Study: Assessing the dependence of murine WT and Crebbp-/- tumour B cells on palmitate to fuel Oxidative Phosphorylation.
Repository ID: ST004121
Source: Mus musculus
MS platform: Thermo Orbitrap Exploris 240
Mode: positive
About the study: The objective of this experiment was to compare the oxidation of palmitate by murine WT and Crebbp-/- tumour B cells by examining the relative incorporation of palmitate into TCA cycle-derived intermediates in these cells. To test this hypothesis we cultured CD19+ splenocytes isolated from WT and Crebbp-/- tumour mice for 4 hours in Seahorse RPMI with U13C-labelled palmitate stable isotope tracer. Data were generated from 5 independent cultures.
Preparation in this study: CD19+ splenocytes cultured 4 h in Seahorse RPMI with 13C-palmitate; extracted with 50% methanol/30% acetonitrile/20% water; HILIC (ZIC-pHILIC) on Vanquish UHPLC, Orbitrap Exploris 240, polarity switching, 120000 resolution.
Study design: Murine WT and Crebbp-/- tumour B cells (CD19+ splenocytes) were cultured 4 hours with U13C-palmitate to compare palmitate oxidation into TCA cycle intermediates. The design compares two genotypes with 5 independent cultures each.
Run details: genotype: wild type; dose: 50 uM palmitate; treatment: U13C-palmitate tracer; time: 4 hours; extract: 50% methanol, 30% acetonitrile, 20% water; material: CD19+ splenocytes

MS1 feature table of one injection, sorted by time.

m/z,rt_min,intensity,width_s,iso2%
194.118,16.86,1.0e6,7,-
406.189,16.86,8.4e5,170,-
447.161,16.86,8.5e4,86,-
118.086,16.91,5.8e5,4,-
374.904,16.96,9.7e4,154,-
212.105,16.96,8.0e4,24,-
291.640,16.98,3.8e5,230,-
206.102,16.98,4.6e4,71,-
236.081,16.98,4.4e4,76,-
112.087,17.00,1.0e6,16,-
406.691,17.00,2.8e5,147,-
600.284,17.00,1.8e5,192,-
397.686,17.01,9.9e4,114,-
169.086,17.01,4.2e4,173,-
297.960,17.03,7.2e4,148,-
126.055,17.05,7.1e4,13,-
212.088,17.06,3.9e5,18,-
351.938,17.06,1.1e5,181,-
277.199,17.06,6.3e4,130,-
175.133,17.06,4.7e4,11,-
397.184,17.08,3.0e5,120,-
190.107,17.08,1.8e5,129,-
582.273,17.08,1.3e5,93,-
657.256,17.08,9.2e4,73,-
146.081,17.08,5.9e4,236,-
90.055,17.10,5.6e4,257,-
445.165,17.11,9.5e5,117,-
216.066,17.11,8.4e4,114,-
503.230,17.11,6.1e4,62,-
212.089,17.15,4.2e5,30,-
301.147,17.15,9.9e4,120,-
250.994,17.15,6.2e4,160,-
512.235,17.19,8.5e4,100,-
375.938,17.19,4.3e4,150,-
95.061,17.24,7.3e5,41,-
273.960,17.26,1.3e5,180,-
343.165,17.28,8.0e4,29,-
212.110,17.28,7.0e4,12,-
112.087,17.29,1.0e6,11,-
656.253,17.29,3.1e5,91,-
